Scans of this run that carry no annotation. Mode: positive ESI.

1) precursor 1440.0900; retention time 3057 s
706.5692 : 0.57
707.5809 : 0.89
708.5770 : 0.54
720.6420 : 0.09
721.6134 : 0.12
722.6335 : 0.07
732.6093 : 0.58
733.6014 : 1.00
734.5614 : 0.64
746.5894 : 0.07
747.6141 : 0.16
748.6219 : 0.09
890.6704 : 0.06
891.6364 : 0.06
916.6299 : 0.07
917.7509 : 0.05
1381.0864 : 0.11

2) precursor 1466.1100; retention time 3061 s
732.6711 : 0.64
733.6121 : 1.00
734.5691 : 0.58
746.6320 : 0.09
747.6467 : 0.15
748.6226 : 0.09
915.6829 : 0.03
916.6932 : 0.06
917.6267 : 0.04
1407.2012 : 0.06

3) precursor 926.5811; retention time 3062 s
243.1706 : 0.06
344.2902 : 0.07
478.4082 : 0.12
552.4067 : 0.06
586.3945 : 0.07
610.2487 : 0.06
637.8806 : 0.06
666.6277 : 0.07
670.5597 : 0.08
684.6666 : 0.07
715.9801 : 0.06
720.5857 : 0.10
723.8342 : 0.07
728.7922 : 0.06
732.9744 : 0.07
845.6565 : 0.07
866.6542 : 0.26
867.7576 : 0.23
882.9321 : 0.17
890.6992 : 0.09
908.7501 : 1.00
918.3485 : 0.11

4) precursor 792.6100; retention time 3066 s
184.0223 : 0.36
184.9752 : 0.06
401.3263 : 0.05
496.3724 : 0.05
522.4585 : 0.11
605.6396 : 0.09
606.6429 : 0.17
607.6248 : 1.00
609.5682 : 0.08
623.5743 : 0.55
650.5965 : 0.10
651.5663 : 0.73
721.4852 : 0.05
729.7086 : 0.06
732.8943 : 0.09
733.5929 : 0.43
734.5782 : 0.87
735.3438 : 0.07
754.6464 : 0.07
756.5990 : 0.09
774.6422 : 0.51
775.6318 : 0.11

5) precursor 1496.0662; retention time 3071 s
477.5511 : 0.06
664.0460 : 0.04
720.7733 : 0.04
732.6245 : 0.76
733.6252 : 0.10
746.6735 : 0.30
747.6761 : 0.04
762.3098 : 0.05
763.5201 : 0.09
764.6285 : 1.00
778.7208 : 0.10
790.6287 : 0.05
915.7753 : 0.05
989.3087 : 0.04
1003.8018 : 0.04
1129.5436 : 0.46
1130.2487 : 0.23
1222.3545 : 0.05
1338.9862 : 0.04
1437.1187 : 0.15
1438.2325 : 0.04
1478.1859 : 0.06

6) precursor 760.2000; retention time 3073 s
183.9719 : 0.52
184.9526 : 0.04
266.9288 : 0.13
280.9965 : 0.06
340.9642 : 0.09
355.0225 : 0.88
371.0475 : 1.00
372.8821 : 0.07
429.0477 : 0.29
445.0792 : 0.50
447.0291 : 0.03
476.4039 : 0.04
478.2874 : 0.03
700.5525 : 0.09
701.4781 : 0.06
742.4878 : 0.06

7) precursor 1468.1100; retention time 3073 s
125.0000 : 0.05
184.0734 : 1.00
185.0771 : 0.21
186.0778 : 0.10

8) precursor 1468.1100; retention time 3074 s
732.6130 : 0.27
733.6385 : 0.76
734.6394 : 1.00
735.6188 : 0.74
736.6163 : 0.27
746.6255 : 0.04
747.6450 : 0.11
748.6617 : 0.13
749.6653 : 0.13
750.6537 : 0.05
917.7296 : 0.05
918.7875 : 0.08
1409.1748 : 0.07

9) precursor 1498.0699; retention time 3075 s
707.6956 : 0.07
718.5422 : 0.05
732.6477 : 0.64
733.6482 : 0.26
734.5992 : 0.15
746.6846 : 0.20
747.9784 : 0.12
748.6682 : 0.17
749.5638 : 0.10
762.6494 : 0.09
764.6597 : 0.06
765.6504 : 0.37
766.6304 : 1.00
780.6323 : 0.08
792.7134 : 0.07
915.7249 : 0.07
1004.9777 : 0.05
1032.9081 : 0.05
1131.7183 : 0.42
1132.5967 : 0.27
1439.0911 : 0.21
1480.0535 : 0.07

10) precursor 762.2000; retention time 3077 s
184.0236 : 1.00
184.8708 : 0.11
267.0082 : 0.13
355.0923 : 0.67
356.0810 : 0.38
357.0750 : 0.64
371.1074 : 0.68
372.1229 : 0.38
373.1321 : 0.70
429.0867 : 0.12
430.0909 : 0.11
431.1489 : 0.22
445.1363 : 0.25
446.1688 : 0.21
447.1735 : 0.41
577.5890 : 0.26
578.5919 : 0.20
621.6353 : 0.09
702.5167 : 0.76
703.5148 : 0.42
743.6365 : 0.13
744.6088 : 0.58

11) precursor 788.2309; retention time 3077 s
120.9663 : 0.12
164.0083 : 0.16
184.0733 : 1.00
185.0769 : 0.04
603.5338 : 0.04
624.5070 : 0.09
646.4892 : 0.36
647.4921 : 0.10

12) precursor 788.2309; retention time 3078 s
184.0014 : 0.23
355.0448 : 0.10
371.0642 : 0.11
429.1396 : 0.03
445.0726 : 0.05
603.5773 : 0.37
645.5566 : 0.07
646.5316 : 0.79
647.4971 : 0.27
664.5907 : 0.08
728.5656 : 0.09
729.5280 : 0.08
743.5336 : 0.07
744.5111 : 1.00
745.5148 : 0.33
769.6240 : 0.05
770.7123 : 0.06

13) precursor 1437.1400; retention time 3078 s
704.6276 : 0.05
705.6211 : 0.66
706.9230 : 0.03
719.6362 : 0.04
732.5851 : 0.98
733.6342 : 0.06
746.5743 : 0.11
915.6527 : 1.00
916.7505 : 0.09
917.7839 : 0.05
1378.1410 : 0.04

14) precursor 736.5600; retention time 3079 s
124.9999 : 0.08
184.0732 : 1.00
185.0770 : 0.30
186.0777 : 0.34
187.0812 : 0.08

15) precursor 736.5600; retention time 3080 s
183.9628 : 1.00
184.9433 : 0.42
185.9596 : 0.45
186.9559 : 0.14
677.5831 : 0.04
718.5029 : 0.04

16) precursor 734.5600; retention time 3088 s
184.0124 : 1.00
185.0105 : 0.28
186.0326 : 0.12

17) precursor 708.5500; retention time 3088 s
184.0733 : 1.00
185.0770 : 0.26
186.0777 : 0.12

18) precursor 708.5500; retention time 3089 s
183.9842 : 1.00
184.9542 : 0.32
185.9604 : 0.16

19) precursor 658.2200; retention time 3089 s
163.0605 : 0.06
237.0793 : 1.00
238.0798 : 0.30
239.0759 : 0.41
311.0981 : 0.05
313.0954 : 0.05

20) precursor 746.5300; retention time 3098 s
184.0044 : 1.00
184.8169 : 0.05
198.0155 : 0.22
362.2152 : 0.46
364.2497 : 0.44
383.2553 : 0.17
385.3459 : 0.05
563.6128 : 0.11
605.6067 : 0.06
622.5343 : 0.49
686.4629 : 0.08
687.5873 : 0.46
728.5461 : 0.28

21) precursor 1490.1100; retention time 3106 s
706.6299 : 0.09
707.6147 : 0.15
708.6578 : 0.06
732.6266 : 0.97
746.6381 : 0.15
758.6587 : 1.00
772.6398 : 0.16
782.6573 : 0.09
783.6422 : 0.20
784.6954 : 0.13
797.6962 : 0.04
915.6600 : 0.06
941.8264 : 0.04
1431.2075 : 0.07

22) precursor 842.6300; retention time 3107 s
183.9733 : 0.06
655.6612 : 0.07
656.6006 : 0.15
657.5817 : 1.00
658.7131 : 0.03
782.5220 : 0.04
783.5540 : 0.11
784.5618 : 0.60
824.5454 : 0.12

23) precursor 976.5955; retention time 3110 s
359.3505 : 0.10
378.2803 : 0.11
482.4792 : 0.27
518.3939 : 0.09
606.2828 : 0.10
609.9526 : 0.07
671.7141 : 0.10
673.1685 : 0.08
702.2094 : 0.07
710.5353 : 0.10
720.2778 : 0.12
733.6614 : 0.23
748.6725 : 0.19
759.5425 : 0.08
782.4999 : 0.28
806.5886 : 0.08
830.1293 : 0.22
846.6174 : 0.12
878.7339 : 0.07
903.0084 : 0.08
917.5605 : 0.63
958.9072 : 1.00

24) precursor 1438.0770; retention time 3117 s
705.7755 : 0.05
706.5791 : 0.80
707.5571 : 0.78
720.5686 : 0.13
721.6478 : 0.07
732.5651 : 0.83
733.5685 : 1.00
734.6042 : 0.05
746.6382 : 0.11
747.6005 : 0.11
889.5205 : 0.03
890.6418 : 0.08
915.6753 : 0.10
916.7012 : 0.10
917.6493 : 0.04
1380.0677 : 0.12

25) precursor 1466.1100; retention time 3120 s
732.6412 : 0.70
733.6157 : 1.00
734.6060 : 0.63
746.6254 : 0.08
747.6184 : 0.16
748.6746 : 0.08
916.6853 : 0.06
917.6471 : 0.05
1407.2168 : 0.05

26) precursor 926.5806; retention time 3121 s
311.6730 : 0.14
478.2206 : 0.12
526.3800 : 0.16
542.6172 : 0.11
549.5562 : 0.09
594.5834 : 0.10
621.5299 : 0.10
646.5648 : 0.15
683.2467 : 0.15
734.5310 : 0.10
746.6403 : 0.18
780.8118 : 0.26
838.5480 : 0.13
849.3187 : 0.09
852.4957 : 0.13
866.5780 : 0.34
867.5790 : 0.36
881.8794 : 0.19
890.7977 : 0.22
894.7269 : 0.18
908.6635 : 1.00
909.7339 : 0.10

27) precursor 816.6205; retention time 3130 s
184.0097 : 0.19
629.6923 : 0.04
630.6189 : 0.08
631.6116 : 0.74
675.5707 : 1.00
757.5994 : 0.05
758.6320 : 0.74
798.6700 : 0.15

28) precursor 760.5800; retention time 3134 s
184.0587 : 1.00
184.9917 : 0.31
185.9953 : 0.10

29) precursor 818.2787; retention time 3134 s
184.0383 : 0.03
267.0541 : 0.05
281.1097 : 0.32
341.1304 : 0.09
355.1486 : 0.22
371.1122 : 0.24
429.1272 : 0.49
445.1306 : 0.22
503.1263 : 1.00
519.2194 : 0.13
633.6663 : 0.06
676.5985 : 0.06
677.6746 : 0.06
740.5394 : 0.11
741.2218 : 0.45
755.2408 : 0.31
759.5057 : 0.03

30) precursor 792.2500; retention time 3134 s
121.0051 : 0.04
128.9880 : 0.04
144.8669 : 0.04
167.0750 : 0.04
184.0731 : 1.00
237.0776 : 0.17
238.0793 : 0.04
285.0118 : 0.07
299.0634 : 0.04
341.0201 : 0.06
343.0168 : 0.04
355.0704 : 0.18
356.0674 : 0.06
357.0681 : 0.08
359.0282 : 0.08
361.0225 : 0.04
405.2475 : 0.04
461.0714 : 0.04
490.3456 : 0.04
651.5296 : 0.17
762.9692 : 0.04
783.1194 : 0.04

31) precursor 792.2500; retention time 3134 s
184.0543 : 0.10
281.0247 : 0.11
283.0303 : 0.09
357.1214 : 0.08
371.1456 : 0.09
373.0591 : 0.09
429.1217 : 0.13
430.2015 : 0.10
431.1363 : 0.24
445.0666 : 0.10
447.1085 : 0.12
503.1868 : 0.19
504.1583 : 0.24
505.1214 : 0.41
521.1783 : 0.11
607.6096 : 0.07
649.5417 : 0.10
650.5775 : 0.66
651.6381 : 1.00
742.4041 : 0.16
743.2145 : 0.97
757.2400 : 0.32

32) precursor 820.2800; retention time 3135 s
281.0862 : 0.28
282.0967 : 0.12
283.0776 : 0.18
356.0707 : 0.17
357.0623 : 0.13
371.0497 : 0.19
372.0902 : 0.10
373.1219 : 0.14
429.0999 : 0.44
430.0493 : 0.21
431.0847 : 0.39
445.1546 : 0.12
447.0873 : 0.20
503.0981 : 0.26
504.1554 : 0.37
505.0984 : 1.00
521.1213 : 0.10
727.2211 : 0.10
742.4109 : 0.16
743.1932 : 0.61
757.1445 : 0.54
761.4510 : 0.64

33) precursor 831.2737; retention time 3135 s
95.0859 : 0.03
124.9998 : 0.07
146.9819 : 0.61
184.0732 : 1.00
185.0765 : 0.06
647.5005 : 0.16
648.5049 : 0.07

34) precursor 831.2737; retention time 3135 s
183.9162 : 0.05
647.5347 : 0.13
648.5349 : 0.10
770.5024 : 0.06
771.5127 : 1.00
772.5005 : 0.49
812.5596 : 0.06
813.5576 : 0.04

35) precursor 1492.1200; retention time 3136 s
732.5979 : 0.57
733.5878 : 0.85
734.5851 : 0.51
746.6709 : 0.09
747.6149 : 0.13
748.6462 : 0.08
758.5967 : 0.54
759.6223 : 1.00
760.5764 : 0.54
772.7153 : 0.09
773.6455 : 0.15
774.6243 : 0.11
916.6210 : 0.05
942.6229 : 0.06
943.6130 : 0.05
1433.2069 : 0.10

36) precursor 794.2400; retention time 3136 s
149.0452 : 0.05
184.0732 : 1.00
185.0772 : 0.08
188.8836 : 0.04
195.1553 : 0.03
237.0793 : 0.12
355.0702 : 0.05
356.0689 : 0.07
357.0688 : 0.12
358.0690 : 0.06
359.0610 : 0.05
361.0259 : 0.05
503.4796 : 0.04
687.7856 : 0.03
757.0051 : 0.03

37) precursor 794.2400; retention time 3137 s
184.0502 : 0.07
283.0304 : 0.07
356.0746 : 0.05
357.1167 : 0.09
372.1717 : 0.06
373.1523 : 0.07
431.1496 : 0.16
432.1941 : 0.07
433.0870 : 0.08
447.1491 : 0.11
448.0679 : 0.05
449.1219 : 0.06
504.1272 : 0.09
505.0946 : 0.29
506.1547 : 0.18
507.1191 : 0.33
521.1132 : 0.05
523.1362 : 0.06
652.5315 : 0.08
653.6029 : 0.08
745.0973 : 1.00
759.1499 : 0.33

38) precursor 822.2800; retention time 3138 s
184.1525 : 0.26
282.0125 : 0.14
283.0421 : 0.21
373.1953 : 0.21
374.2019 : 0.14
431.1793 : 0.30
432.1054 : 0.21
433.1440 : 0.25
446.1418 : 0.13
447.3226 : 0.13
448.2554 : 0.14
504.2920 : 0.15
505.1245 : 0.68
506.1394 : 0.34
507.0926 : 0.67
638.5736 : 0.17
744.4526 : 0.19
745.2104 : 0.81
759.3861 : 0.46
762.5459 : 1.00
763.5265 : 0.39
804.5931 : 0.35

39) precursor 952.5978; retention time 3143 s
283.1467 : 0.19
293.0885 : 0.22
353.1190 : 0.23
354.2184 : 0.22
478.4106 : 0.13
523.5184 : 0.12
527.4719 : 0.18
549.2107 : 0.21
702.4802 : 1.00
708.8912 : 0.23
716.4435 : 0.28
734.4409 : 0.52
800.7604 : 0.13
811.6392 : 0.19
828.7468 : 0.14
831.4755 : 0.17
865.0819 : 0.16
892.6658 : 0.26
909.1573 : 0.24
920.4004 : 0.52
934.6918 : 0.93
935.9006 : 0.29

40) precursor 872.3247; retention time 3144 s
183.9772 : 1.00
478.3494 : 0.24
502.4021 : 0.17
503.4006 : 0.21
504.4193 : 0.13
564.3533 : 0.14
575.7346 : 0.17
612.6143 : 0.16
615.3136 : 0.39
616.5219 : 0.16
687.7325 : 0.74
688.5319 : 0.15
689.6942 : 0.23
774.5743 : 0.13
785.5060 : 0.25
811.5559 : 1.00
812.5277 : 0.83
813.6018 : 0.33
814.5826 : 0.17
836.6342 : 0.21
854.0004 : 0.37
854.7920 : 0.88

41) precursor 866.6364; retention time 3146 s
184.0290 : 0.09
564.1414 : 0.03
650.5774 : 0.05
679.6729 : 0.03
680.6995 : 0.04
681.6703 : 1.00
725.6587 : 0.08
781.6052 : 0.25
784.6484 : 0.10
805.7379 : 0.03
806.6946 : 0.06
807.6488 : 0.14
808.7079 : 0.19
821.8279 : 0.04
834.5643 : 0.06
848.6957 : 0.33
849.5245 : 0.05

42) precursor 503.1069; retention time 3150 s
95.0858 : 0.04
124.9999 : 0.14
147.0655 : 0.09
149.0450 : 1.00
163.0157 : 0.19
167.0554 : 0.19
181.0258 : 0.05
184.0733 : 0.08
221.0842 : 0.19
239.0951 : 0.08
264.2683 : 0.13
281.0513 : 0.61
299.0619 : 0.68
326.9650 : 0.13
341.0180 : 0.08
344.9764 : 0.44
359.0282 : 0.12
415.0361 : 0.10
443.2567 : 0.17
444.2620 : 0.03

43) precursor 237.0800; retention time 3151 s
116.9682 : 0.57
134.9788 : 0.09
195.0361 : 1.00
237.0801 : 0.51

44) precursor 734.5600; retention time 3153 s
184.0400 : 1.00
185.0330 : 0.23
186.0333 : 0.10

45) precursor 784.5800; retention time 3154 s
184.0253 : 1.00
185.0063 : 0.26
186.0015 : 0.10

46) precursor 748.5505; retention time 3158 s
184.0218 : 0.77
185.0146 : 0.09
359.2695 : 0.04
361.3324 : 0.19
362.2203 : 0.05
364.2573 : 0.18
385.3289 : 0.08
387.4246 : 0.04
388.2734 : 1.00
390.2551 : 0.19
607.6527 : 0.11
688.6001 : 0.04
689.5099 : 0.11
730.5521 : 0.47

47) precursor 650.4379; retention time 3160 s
183.9878 : 1.00
339.3112 : 0.03
340.3357 : 0.06
587.5333 : 0.05
594.3939 : 0.26
605.5190 : 0.08
615.4996 : 0.03
632.5299 : 0.14
633.6097 : 0.06

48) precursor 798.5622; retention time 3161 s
183.9938 : 0.47
385.3311 : 0.07
414.2843 : 0.29
478.3892 : 0.13
502.4602 : 0.04
526.4393 : 0.07
575.5935 : 0.03
613.6039 : 0.29
615.5400 : 0.06
657.6292 : 0.38
675.5748 : 0.04
710.8254 : 0.03
737.6106 : 0.03
738.6279 : 0.10
739.5282 : 1.00
740.5352 : 0.86
741.4417 : 0.04
755.7603 : 0.05
762.7833 : 0.05
780.5900 : 0.92
781.6818 : 0.10

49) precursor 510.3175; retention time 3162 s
104.1439 : 0.06
184.0077 : 0.65
254.2548 : 0.11
282.3045 : 0.04
283.2206 : 0.05
327.3007 : 0.07
351.2003 : 0.04
372.2907 : 0.03
401.3892 : 0.03
411.3784 : 0.05
439.2190 : 0.06
446.4709 : 0.05
447.2982 : 0.28
450.2902 : 0.11
451.3095 : 0.09
452.3659 : 0.09
465.3878 : 0.93
466.3844 : 0.05
474.3741 : 0.11
475.3569 : 0.03
492.3035 : 1.00
493.3578 : 0.55

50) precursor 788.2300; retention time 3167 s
120.9663 : 0.15
164.0083 : 0.45
184.0733 : 0.97
185.0768 : 0.04
339.2897 : 0.05
603.5340 : 0.15
625.5186 : 0.20
647.5005 : 1.00
665.5124 : 0.03
745.4774 : 0.29

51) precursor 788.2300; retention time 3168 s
184.0101 : 0.14
355.0698 : 0.06
371.0998 : 0.07
445.1023 : 0.04
603.5863 : 0.38
647.5496 : 0.99
665.5869 : 0.07
728.6086 : 0.04
729.5232 : 0.03
744.6846 : 0.04
745.5098 : 1.00
746.2920 : 0.04
770.6085 : 0.05

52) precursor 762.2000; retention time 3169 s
184.0195 : 1.00
185.0122 : 0.42
186.0393 : 0.26
187.0320 : 0.04
266.9967 : 0.04
355.0770 : 0.14
356.0938 : 0.09
357.0637 : 0.15
371.1550 : 0.16
372.1036 : 0.09
373.0844 : 0.19
429.1214 : 0.04
430.1470 : 0.03
431.0731 : 0.08
445.1450 : 0.06
446.1721 : 0.05
447.1042 : 0.09
621.5365 : 0.26
719.4796 : 0.29

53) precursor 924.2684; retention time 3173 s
341.0486 : 0.06
355.1139 : 0.44
371.0807 : 0.21
429.0817 : 0.25
445.2225 : 0.06
478.5840 : 0.03
503.1959 : 0.04
519.2515 : 0.04
560.5419 : 0.04
650.1793 : 0.04
651.3602 : 0.04
887.6538 : 0.11
889.1654 : 1.00

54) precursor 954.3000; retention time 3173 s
268.8500 : 0.19
281.0918 : 0.18
282.9678 : 0.12
341.0364 : 0.14
341.9399 : 0.14
343.0949 : 0.23
355.1453 : 1.00
356.1201 : 0.51
357.1446 : 0.30
429.0856 : 0.81
430.1750 : 0.38
431.0829 : 0.67
445.2437 : 0.30
446.1033 : 0.19
447.1546 : 0.12
519.2745 : 0.14
577.4269 : 0.20
579.1804 : 0.16
801.5142 : 0.12
890.3909 : 0.26
891.3492 : 0.67
895.7784 : 0.13

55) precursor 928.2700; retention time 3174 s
292.8766 : 0.07
342.9962 : 0.13
352.9396 : 0.07
357.1418 : 0.19
358.1631 : 0.21
359.2230 : 0.07
371.1744 : 0.10
372.2960 : 0.10
373.2326 : 0.17
429.2020 : 0.17
430.1448 : 0.07
431.1418 : 0.36
432.2031 : 0.18
433.2094 : 0.11
449.1025 : 0.07
502.3624 : 0.07
504.6792 : 0.07
506.1780 : 0.08
507.1292 : 0.10
877.3730 : 0.07
892.6688 : 0.59
893.2991 : 1.00

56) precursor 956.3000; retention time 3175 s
267.0838 : 0.13
268.9509 : 0.26
342.9896 : 0.28
355.1157 : 0.37
356.1351 : 0.12
357.0627 : 0.27
359.0472 : 0.26
373.0811 : 0.16
429.1285 : 0.20
430.1258 : 0.29
431.2094 : 1.00
432.2077 : 0.51
433.1546 : 0.40
447.1484 : 0.21
448.0833 : 0.19
449.1217 : 0.14
505.2269 : 0.15
522.1819 : 0.17
595.2698 : 0.12
654.2878 : 0.14
891.6750 : 0.20
893.1737 : 0.25

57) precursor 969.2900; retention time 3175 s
233.2404 : 0.15
304.0449 : 0.16
504.4313 : 0.24
544.5691 : 0.07
647.7816 : 0.28
759.8732 : 0.22
907.4545 : 0.18
941.7507 : 1.00
953.3477 : 0.27

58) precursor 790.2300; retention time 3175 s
184.0605 : 0.13
371.0289 : 0.04
503.1158 : 0.05
604.6415 : 0.03
605.6150 : 0.45
648.5664 : 0.20
649.5516 : 1.00
730.5576 : 0.05
741.1328 : 0.05
746.5248 : 0.21
747.4978 : 0.04
772.5305 : 0.04

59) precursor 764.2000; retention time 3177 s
355.0600 : 0.05
356.0487 : 0.05
357.0682 : 0.11
358.0317 : 0.05
359.0485 : 0.04
371.0691 : 0.05
372.1012 : 0.06
373.0689 : 0.13
374.0846 : 0.07
375.1022 : 0.06
431.1029 : 0.04
447.1248 : 0.07
448.1431 : 0.05
449.0873 : 0.05
622.5508 : 0.08
623.5165 : 1.00
624.1865 : 0.04
720.4060 : 0.07
721.5404 : 0.08

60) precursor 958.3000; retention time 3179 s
281.0152 : 0.18
283.0119 : 0.19
283.9817 : 0.21
326.9537 : 0.23
343.0653 : 0.17
344.9214 : 0.17
351.1721 : 0.18
357.0400 : 0.32
359.0987 : 0.28
374.1182 : 0.32
429.9122 : 0.18
431.1566 : 0.70
432.3181 : 0.45
433.1834 : 0.41
434.1789 : 0.25
449.2139 : 0.25
526.1062 : 0.20
583.0825 : 0.23
715.7045 : 0.21
895.3049 : 1.00
914.8092 : 0.16
939.9191 : 0.28

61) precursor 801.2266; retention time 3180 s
183.9984 : 1.00
185.0020 : 0.08
502.3959 : 0.05
520.1096 : 0.08
580.1591 : 0.05
601.6489 : 0.06
616.5959 : 0.16
618.4921 : 0.07
625.0930 : 0.05
629.5729 : 0.13
630.7499 : 0.07
659.6487 : 0.40
660.6361 : 0.43
714.5546 : 0.05
741.6462 : 0.29
742.6656 : 0.23
743.6136 : 0.14
756.6560 : 0.06
757.5853 : 0.07
758.5369 : 0.10
782.6790 : 0.55
783.7839 : 0.50

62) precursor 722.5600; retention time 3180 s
146.9818 : 0.04
184.0734 : 1.00
185.0770 : 0.26
186.0778 : 0.10

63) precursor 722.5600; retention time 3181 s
184.0071 : 1.00
185.0064 : 0.31
186.0291 : 0.13
362.2044 : 0.12
364.2579 : 0.08
598.5408 : 0.25
704.6013 : 0.03

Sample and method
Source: Mus musculus
Instrument: LTQ Orbitrap Velos
Time: 1 days
Method: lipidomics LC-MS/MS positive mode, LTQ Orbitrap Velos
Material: lung
Dataset: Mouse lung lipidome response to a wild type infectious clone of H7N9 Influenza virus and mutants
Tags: omics, lipidomics, H7N9
